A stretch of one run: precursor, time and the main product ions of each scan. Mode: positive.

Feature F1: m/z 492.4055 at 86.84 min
447.5126 999
474.4371 836
475.4139 476
434.4448 428
432.4173 347
433.4718 288
483.7936 255
343.2933 170
457.4745 152
456.4795 147
435.3531 139
407.2476 136
431.3427 131
476.6926 121
306.9705 118
392.7561 93
361.2379 88
436.6522 86
380.9760 84
439.4005 74
325.3928 70
349.3482 61

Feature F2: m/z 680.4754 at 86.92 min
662.6086 999
663.5706 658
624.5600 368
593.7694 160
595.2098 142
620.4217 135
644.7941 110
661.8419 109
622.0322 109
643.7453 96
650.0030 95
672.1877 90
617.5556 76
444.8292 70
637.4523 68
604.2507 67
475.4227 66
557.5907 62
608.4434 61
622.7759 60
462.7502 55
418.3430 52

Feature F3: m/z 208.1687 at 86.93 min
208.1696 999
166.1591 9

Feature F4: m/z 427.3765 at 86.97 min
269.1607 999
315.2883 680
185.1565 442
409.3418 287
297.1277 225
287.3052 197
410.4144 185
203.1619 127
128.9644 73
343.2587 72
367.2982 72
295.2390 60
369.2616 54
391.3577 51
353.3100 37
237.0597 27
111.0584 27
339.2659 27
255.2769 25
313.3195 25
385.3441 23
291.2433 21

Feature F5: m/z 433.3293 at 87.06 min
98.9844 999
210.9503 273
208.9532 196
320.9195 41
433.3283 33
322.9166 31
212.9474 28
149.0233 16
100.9886 13
172.9771 11
109.1017 10

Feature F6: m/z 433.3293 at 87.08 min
320.9515 999
322.9581 796
415.4241 280
289.3301 258
275.1745 244
141.0854 197
127.1522 154
416.3065 147
307.2484 129
318.9822 111
323.9439 105
211.0968 82
293.2968 80
149.0662 63
321.9299 54
99.0894 48
208.9368 47
345.1505 32
373.2233 24
397.4327 22
374.2856 21
279.1712 19

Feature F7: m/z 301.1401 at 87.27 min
284.3420 999
177.1465 648
241.1995 646
269.1879 635
193.1377 549
191.1828 440
201.0702 418
189.2175 404
212.9279 347
243.2453 320
170.1777 303
171.0854 286
197.1537 220
158.8322 201
134.1032 156
111.0697 148
205.1998 140
137.1494 133
147.1926 114
253.2296 109
165.0843 97
198.8262 86

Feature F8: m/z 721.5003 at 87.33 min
703.6766 999
704.5648 657
661.6021 528
702.7480 509
595.6008 357
705.7103 316
660.8881 261
685.6709 261
663.5073 227
636.2983 206
662.5974 163
477.4605 156
658.8000 147
533.5106 140
184.0694 134
597.6420 134
647.4585 128
387.4034 125
621.5592 123
425.2366 122
475.3089 121
677.5391 119

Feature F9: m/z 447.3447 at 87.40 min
289.2132 999
141.1074 660
307.2290 343
85.1032 150
99.1125 130
149.0041 59
431.2142 47
429.5023 21
430.1882 11

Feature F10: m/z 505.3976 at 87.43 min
487.4320 999
447.4381 193
445.4465 159
488.4133 146
431.4675 135
417.1918 127
469.4914 111
496.4917 97
281.1611 68
420.1845 64
283.0987 62
459.4960 60
461.3478 58
403.3435 54
221.1754 53
446.4570 52
471.4034 49
474.9570 48
341.1529 46
421.3363 46
489.2328 41
470.1825 40

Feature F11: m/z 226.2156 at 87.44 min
166.0588 999
167.1603 966
86.0865 373
100.0856 261
141.1077 221
208.1539 203
150.0972 194
209.1349 126
168.0601 77
180.2255 60
72.0270 54
169.0378 45
123.1216 43
193.2198 43
128.1183 41
152.1251 40
154.1725 39
192.2220 24
191.2136 21
127.1438 21
181.1451 20
142.1684 19

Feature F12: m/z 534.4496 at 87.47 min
516.4396 999
517.3865 713
474.3428 330
475.2484 174
385.4094 171
449.2411 166
460.5294 151
333.2994 145
476.3282 134
477.3905 134
493.2584 121
461.4857 105
432.7428 95
458.0695 87
269.2599 87
471.2737 81
150.1412 76
499.4078 73
416.3265 72
490.4280 72
412.4209 71
450.3328 71

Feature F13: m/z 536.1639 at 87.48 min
299.0622 999
281.0515 557
415.0371 540
149.0451 419
476.8707 231
359.0288 154
167.0556 140
344.9770 135
417.8579 107
223.0637 92
221.0844 92
341.0179 71
503.1077 70
239.0948 55
320.9193 35
451.8629 27
326.9659 25
358.8438 22
297.0823 21
225.0425 20
355.0705 19
322.9154 19

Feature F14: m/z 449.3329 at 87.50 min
431.3639 999
290.3058 713
291.2118 576
141.1049 360
289.1388 347
142.1777 263
389.3342 255
308.2228 244
433.1682 159
309.3721 153
421.3140 142
99.0970 101
440.8293 91
432.2919 90
307.2523 75
335.1955 69
323.2986 67
253.1962 66
345.1284 58
265.2603 54
324.2740 52
151.1459 50

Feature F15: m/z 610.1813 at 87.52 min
355.0702 999
285.0097 415
221.0843 287
299.0620 286
149.0449 224
239.0950 202
591.6630 177
353.3973 148
281.0515 145
400.9850 127
297.3347 126
296.3315 124
352.3937 96
415.0363 88
418.9958 75
344.9760 74
167.0555 73
592.6656 39
266.9984 36
225.0431 28
283.2631 21
373.0794 18

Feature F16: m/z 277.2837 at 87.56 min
146.1266 999
132.1384 351
259.2337 108
235.2579 73
203.1218 51
217.0794 34
221.1628 33
146.8826 22
260.1639 14
183.2251 14
241.0591 11
165.0532 11
236.2605 11
233.7456 10

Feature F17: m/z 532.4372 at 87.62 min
515.4925 999
514.4593 923
473.4720 281
472.4828 255
346.2653 254
345.3079 199
474.3630 196
447.3354 121
488.2190 106
274.2072 100
292.2421 99
496.7821 99
490.5360 98
273.1798 98
516.3813 85
497.5195 81
491.4075 79
304.3254 68
489.2554 65
486.5437 64
291.2518 58
498.2075 53

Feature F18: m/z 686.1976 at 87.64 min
359.0286 999
361.0265 983
355.0698 545
149.0447 517
360.0295 515
357.0682 508
341.0176 453
225.0430 430
221.0842 397
239.0948 369
285.0094 329
343.0159 312
431.0871 290
554.6125 269
342.0162 189
356.0700 175
167.0561 171
299.0609 149
223.0808 149
287.0060 146
420.9930 139
301.0612 136

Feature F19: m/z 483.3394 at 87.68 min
465.3813 999
466.4774 656
423.3817 382
475.2119 235
227.2229 120
329.2538 118
343.3110 106
425.4097 103
293.2422 95
447.4359 94
399.3542 94
409.2188 89
251.2893 86
323.2350 83
422.7194 82
439.3739 79
171.0942 75
411.2818 71
364.1234 71
309.3559 68
315.3573 68
398.2249 67

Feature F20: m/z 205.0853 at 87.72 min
205.0878 999
135.1170 470
149.1327 352
187.1104 228
187.0744 210
163.1130 206
121.1013 176
107.0856 170
142.0542 160
154.0029 144
198.9956 137
102.0609 135

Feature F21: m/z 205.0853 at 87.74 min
149.0280 999
188.0672 490
187.2108 472
163.0360 402
164.1483 333
111.1182 237
149.8452 178
135.1526 141
151.0739 115
171.8844 72
107.0374 67
108.1165 67
133.1661 60
95.1089 55
182.7762 38
73.9144 38

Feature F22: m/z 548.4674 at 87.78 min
133.0856 999
120.9959 832
361.0742 520
137.0425 516
224.8659 501
110.0026 500
382.8680 494
379.2825 486

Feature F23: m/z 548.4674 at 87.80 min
531.4517 999
530.4487 872
475.5005 677
471.5240 242
513.3718 201
488.7310 196
306.2039 179
512.3526 177
463.4555 161
532.4583 156
490.4490 150
489.5526 130
504.4687 104
474.3285 102
361.3229 102
540.1158 99
460.8858 86
418.3680 80
505.3451 79
476.3171 78
459.7787 70
421.3984 66

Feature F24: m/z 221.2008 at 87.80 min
221.2011 999
160.9270 10
192.1618 10
151.1227 8
179.1067 8
193.1221 7
175.1113 5

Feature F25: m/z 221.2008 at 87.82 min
203.1541 999
165.1313 398
175.2060 253
162.0591 220
204.2038 201
109.1148 135
127.1162 134
163.1114 84
176.0355 80
111.1347 79
179.1053 68
161.0463 68
95.1033 67
185.2172 62
133.0936 59
151.0755 58
178.1630 56
157.0517 53
180.2165 45
113.0765 41
193.1220 37
202.0453 30

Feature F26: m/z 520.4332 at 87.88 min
503.3993 999
502.4849 685
461.4327 201
371.2294 179
460.2717 125
462.3241 73
504.2369 69
433.4913 68
484.2063 64
435.3927 53
376.2558 49
349.3937 47
476.5539 42
436.2297 42
477.4432 41
264.3078 39
353.2973 38
388.3937 35
485.5695 35
431.8838 35
403.3265 34
394.6812 32

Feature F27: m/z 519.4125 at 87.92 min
501.5052 999
502.5168 240
503.1741 195
459.3883 171
281.2579 137
461.4315 115
255.2059 99
510.6558 86
476.8986 82
445.4556 82
475.3350 81
483.5485 79
431.4522 76
434.2429 64
435.4068 63
473.9900 62
485.3015 60
327.2014 52
267.2601 50
487.5143 48
462.5649 48
513.7262 47

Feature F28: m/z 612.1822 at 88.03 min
357.0677 999
355.0699 678
356.0707 366
221.0842 210
299.0617 137
239.0949 129
149.0450 128
417.0350 125
285.0099 119
301.0592 118
287.0065 99
223.0808 92
281.0508 87
402.9817 81
241.0916 65
222.0851 63
300.0621 61
283.0483 58
491.0533 56
420.9934 54
167.0559 48
240.0954 46

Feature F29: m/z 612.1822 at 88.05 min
357.0735 999
355.0663 596
356.0959 418
594.6855 124
579.1500 90
595.4417 89
373.1772 77
593.5628 51
281.0791 48
283.1336 47
221.0224 47
527.1307 31
371.2243 30
282.1461 27
417.0476 26
554.4044 25
552.1821 25
357.9061 24
222.0474 20
284.2056 20
223.1192 19
267.0883 19

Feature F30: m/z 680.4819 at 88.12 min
662.7366 999
663.6619 763
593.7524 231
595.4095 210
620.4578 205
662.0923 204
622.6332 190
568.4715 152
624.5759 148
603.5413 117
645.6400 115
657.5603 110
596.1786 97
562.5991 91
632.2520 78
549.9961 77
531.4512 76
522.3298 73
644.6550 72
671.6307 70
395.1353 70
339.3626 64

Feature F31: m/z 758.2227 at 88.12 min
184.0735 999
299.0620 709
359.0291 448
415.0369 392
281.0516 368
355.0704 335
149.0450 305
341.0179 210
221.0843 206
429.0898 202
225.0431 158
239.0947 152
167.0556 96
503.1092 71
344.9766 70
285.0108 56
475.0053 37
295.1022 27
223.0653 26
283.2645 21
106.9046 13
184.0986 13

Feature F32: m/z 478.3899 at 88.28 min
419.8527 999
360.8394 390
322.9149 364
304.9047 154
263.9011 86
478.3954 71
281.9120 65
418.8578 51
437.8615 38
123.1175 37
460.3817 30
95.0855 29
324.2950 27
107.0790 26
193.0673 26
460.2578 25
233.8991 25
96.9236 23

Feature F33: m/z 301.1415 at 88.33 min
283.2767 999
240.2984 661
245.2326 394
284.2972 138
223.0018 111
266.2607 103
259.0822 99
255.1982 89
201.2585 88
163.0789 86
241.2696 81
175.0688 73
184.2020 71
186.1537 70
157.1450 67
227.9753 64
182.1943 60
178.1523 51
202.2264 50
171.0902 50
169.1227 45
258.1436 45

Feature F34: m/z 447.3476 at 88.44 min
289.0779 999
141.0652 591
307.1660 381
85.0552 124
99.0380 103
431.1230 74
148.9549 50
429.3735 23
287.1012 13
166.9910 11

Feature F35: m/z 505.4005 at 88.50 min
505.4007 999
487.4888 948
497.0363 315
488.5523 242
445.4318 228
283.0996 172
431.3293 152
447.4178 129
417.3348 107
420.3428 82
463.1145 79
470.0493 73
280.9896 66
343.1642 57
421.2082 54
282.1200 52
267.1977 52
462.2507 52
293.3501 50
249.1780 50
399.4073 50
464.0977 49

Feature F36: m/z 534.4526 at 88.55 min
516.3826 999
517.4026 869
474.3711 291
385.2254 221
449.1204 130
416.1339 115
492.5478 115
499.0264 110
475.1689 109
446.3510 109
348.3310 84
461.3122 78
477.4171 72
418.7378 70
489.4041 67
525.4752 59
476.3967 59
445.4099 57
500.0065 54
436.4803 52
526.4316 50
502.5708 49

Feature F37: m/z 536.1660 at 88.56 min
299.0622 999
281.0516 567
415.0371 510
149.0451 426
476.8709 253
359.0291 164
344.9768 140
167.0556 133
417.8576 126
221.0845 96
223.0637 93
503.1086 78
341.0185 76
239.0951 59
320.9199 48
451.8627 30
358.8454 28
326.9652 25
322.9149 24
225.0437 22
434.8603 21
302.9090 20

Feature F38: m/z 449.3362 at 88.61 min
431.4984 999
290.2065 560
291.2657 537
141.0133 473
142.0836 286
309.3282 285
289.0372 241
308.2783 235
391.3640 180
389.3684 159
433.2474 148
99.0629 140
440.2689 126
349.0713 112
405.3060 88
432.3348 87
393.3045 74
143.1169 69
403.3819 63
390.0844 58
413.4147 49
343.0454 47

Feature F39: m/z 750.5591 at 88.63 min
732.7969 999
364.3452 443
733.7305 385
390.4067 305
386.9838 302
692.6591 232
626.6252 213
184.1249 199
691.8651 177
742.0919 172
665.3459 169
741.2196 148
668.9603 146
707.5370 134
496.3625 130
670.5670 129
652.6908 123
579.6403 123
714.8805 123
690.4949 116
657.4962 112
666.1895 107

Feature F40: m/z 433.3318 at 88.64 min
98.9843 999
210.9501 253
208.9530 188
212.9470 36
322.9147 28
320.9193 27
149.0235 16
433.3294 13

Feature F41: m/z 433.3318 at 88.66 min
320.9331 999
323.0229 830
275.1220 318
289.1416 305
141.1578 256
415.3499 230
416.2681 222
318.9980 202
127.1242 172
321.8436 112
293.2213 106
211.0292 101
209.0021 94
323.8445 93
307.2469 62
397.4171 51
375.1923 50
345.0949 40
320.1187 39
99.1244 38
373.2971 31
149.1254 31

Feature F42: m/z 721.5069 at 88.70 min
703.7726 999
704.6517 680
661.6165 527
702.9059 421
595.5695 372
663.6027 280
636.2808 276
686.7133 237
685.5254 237
705.6675 195
469.3625 189
360.2933 179
596.4221 168
647.6007 166
607.6639 158
465.3300 153
674.9497 153
634.5337 149
535.5757 144
662.6508 142
184.1951 139
534.7093 135

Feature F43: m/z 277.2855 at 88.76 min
146.1581 999
132.1392 381
259.2025 133
203.1448 49
221.1575 46
236.1632 14
260.1800 14
249.2463 14
219.1322 14
151.1818 12
133.0316 12
251.1087 11
163.1908 11
217.2115 11
195.1306 10

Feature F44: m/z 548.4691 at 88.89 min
133.0860 999
120.9953 790
106.9046 649
260.8759 631
305.7920 587
101.1074 580
466.5020 564
118.0055 562
143.0615 539
149.0599 536
148.9385 480

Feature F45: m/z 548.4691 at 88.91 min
530.4969 999
531.4282 888
475.4601 632
532.0605 206
512.5809 143
488.4262 136
461.3642 133
471.4658 129
513.5346 128
489.4032 125
490.3646 116
474.3755 104
463.4115 96
539.7964 84
290.2888 83
399.0409 74
418.3994 67
518.6752 66
491.5917 58
306.3016 58
305.2374 57
419.4022 55

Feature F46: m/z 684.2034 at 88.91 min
359.0285 999
552.6078 619
341.0178 467
149.0449 445
225.0429 435
285.0096 400
221.0842 348
355.0696 281
239.0947 220
299.0617 211
167.0556 150
281.0512 121
418.9962 101
400.9848 97
132.1382 96
296.3307 90
324.9871 76
223.0635 54
429.0895 43
475.0049 32
342.9991 27
147.0659 27

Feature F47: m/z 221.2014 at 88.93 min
221.2012 999
160.9268 10
165.0548 6

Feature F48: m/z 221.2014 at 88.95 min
203.1640 999
163.1120 276
179.1835 198
193.1979 191
165.1459 142
161.1593 131
204.2183 125
147.0857 75
151.0768 69
180.0843 56
163.8901 54
162.1607 54
109.1190 51
133.1640 49
150.1688 47
104.1409 41
192.0622 36
112.9749 35
193.9750 27
83.1178 27
159.1106 25
139.0836 23

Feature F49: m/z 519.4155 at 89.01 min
501.4861 999
459.1756 297
503.2660 194
502.4252 165
461.3733 129
483.6616 103
281.2333 86
476.3311 79
475.3806 77
417.1633 72
327.3010 64
457.5140 56
405.3948 53
460.2095 53
151.0739 51
487.4958 48
434.3013 48
477.2263 47
371.3156 46
419.2999 45
387.2682 43
237.0685 43

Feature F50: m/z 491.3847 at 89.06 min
473.4373 999
431.2323 307
474.4948 151
433.3463 139
482.6720 136
403.2820 129
432.3408 125
455.3676 123
463.5100 87
475.2147 66
483.4455 63
404.3214 61
447.2301 53
419.3538 46
379.4514 44
443.4142 43
321.2712 42
435.4557 41
434.3802 39
139.1501 36
457.2961 34
428.3629 34

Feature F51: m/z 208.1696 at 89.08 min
208.1696 999
166.1588 9

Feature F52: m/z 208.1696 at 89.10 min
190.2065 999
180.1288 788
180.7996 295
167.1994 240
90.0163 228
124.1473 211
192.9549 189
148.8694 154
97.8790 114
157.8549 79
81.9744 76

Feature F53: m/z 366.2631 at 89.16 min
348.3583 999
349.2988 669
306.2134 474
331.3994 114
338.4127 113
330.3973 102
238.2103 81
324.3386 81
321.2369 75
100.9090 75
309.1309 70
252.2439 63
279.3069 57
320.1503 51
139.1798 45
319.3061 44
248.7934 43
290.3249 43
270.1078 43
304.1908 41
347.7245 39
222.0984 39

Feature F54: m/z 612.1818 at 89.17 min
357.0676 999
355.0699 582
356.0703 358
221.0840 207
299.0617 140
149.0448 139
239.0945 133
285.0097 118
301.0590 116
417.0350 116
287.0072 94
223.0807 84
402.9821 77
281.0515 68
300.0626 61
491.0538 58
241.0922 56
283.0478 54
222.0846 49
420.9928 47
240.0960 46
167.0554 42

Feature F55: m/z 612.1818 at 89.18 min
357.1389 999
355.1370 610
356.1446 471
595.5377 102
373.2899 80
579.2715 69
594.5147 67
283.1543 63
371.1793 48
357.8870 46
281.1052 46
221.2003 41
593.5693 38
282.1684 38
552.4995 37
223.0945 33
372.1936 30
267.1130 26
527.4426 21
576.8416 19
554.3882 19
553.5114 16

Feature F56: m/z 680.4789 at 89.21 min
662.5339 999
663.5453 719
624.5580 300
595.4078 178
593.6866 170
620.6478 160
621.6437 157
622.6151 154
623.5812 113
645.5325 94
644.6078 74
604.7949 74
606.5328 67
592.7687 63
354.3279 57
568.3956 56
636.4812 48
632.7122 45
664.2339 45
523.6467 44
607.9981 42
508.3967 41

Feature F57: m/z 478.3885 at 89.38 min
419.8527 999
360.8386 376
322.9150 368
304.9042 146
263.9017 75
478.3894 75
109.1004 45
418.8549 43
281.9099 39
276.9866 26
102.1281 24
106.9013 23
332.3930 23
207.0277 22
338.3540 21
467.1354 21
176.8156 18

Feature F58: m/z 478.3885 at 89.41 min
460.4593 999
461.3709 484
418.3992 151
443.3632 149
433.4873 132
459.7889 125
419.4731 123
404.4460 119
420.4747 99
421.2383 77
369.2492 69
360.9667 66
436.5097 65
462.3165 63
402.4493 62
380.9911 57
324.3486 52
397.4753 48
469.8235 43
414.4453 42
347.3093 42
458.7875 42

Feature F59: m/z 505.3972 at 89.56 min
487.4897 999
488.5103 197
447.4320 190
417.1088 184
283.0740 174
497.0666 168
445.4132 130
281.0366 127
431.3672 127
403.3648 105
429.2381 96
329.1208 87
461.4315 79
415.3225 78
373.1537 77
469.5329 73
441.4105 68
444.4305 68
489.2784 68
443.4526 63
418.1207 55
496.4133 50

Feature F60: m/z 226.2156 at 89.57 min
166.0952 999
167.1348 935
86.0692 319
208.1893 271
209.2114 188
141.1054 181
150.1009 120
168.2131 56
155.1109 54
184.1116 53
185.0155 32
127.1636 32
136.1723 28
180.2277 26
141.9781 26
138.1435 25
154.1740 22
121.9920 20
139.9881 18
190.1694 17
192.1549 17
169.1650 14

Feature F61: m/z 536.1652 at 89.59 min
299.0622 999
415.0371 543
281.0515 532
149.0451 378
476.8709 252
359.0291 150
167.0556 120
503.1079 114
417.8578 105
344.9769 104
223.0638 96
221.0845 90
341.0183 77
239.0952 56
320.9198 35
451.8621 29
147.0658 26
297.0827 26
326.9658 24
358.8452 22
322.9159 20
225.0438 19

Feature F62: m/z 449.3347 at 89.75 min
431.4543 999
290.2726 912
291.2253 723
142.1613 353
389.3885 293
309.2745 284
289.2208 272
308.2757 250
391.4483 219
143.1632 155
387.4143 146
403.4525 136
407.2509 129
433.3709 105
307.3406 104
390.0854 97
86.0583 90
405.3724 83
393.2313 82
347.3259 66
317.1958 58
345.2100 50

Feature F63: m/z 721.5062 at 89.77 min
703.7738 999
661.6003 509
704.7341 281
595.5913 254
663.4148 236
702.7938 190
647.6783 168
632.6249 149
678.6449 145
685.6411 140
633.4873 139
660.8248 129
705.5138 123
674.9276 121
597.4973 103
387.1590 91
614.5586 90
677.8241 90
575.5986 89
603.3735 87
686.7332 86
691.9081 85

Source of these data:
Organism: Homo sapiens
Mass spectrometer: LTQ Orbitrap Velos
Study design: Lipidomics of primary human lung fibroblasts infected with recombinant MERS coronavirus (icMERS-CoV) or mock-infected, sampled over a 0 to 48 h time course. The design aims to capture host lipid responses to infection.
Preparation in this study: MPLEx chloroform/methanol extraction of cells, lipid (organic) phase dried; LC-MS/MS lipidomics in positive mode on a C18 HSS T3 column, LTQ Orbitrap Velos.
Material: primary lung fibroblasts
Method: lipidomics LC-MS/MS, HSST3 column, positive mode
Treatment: mock infection (control)
Time: 24 h
Study: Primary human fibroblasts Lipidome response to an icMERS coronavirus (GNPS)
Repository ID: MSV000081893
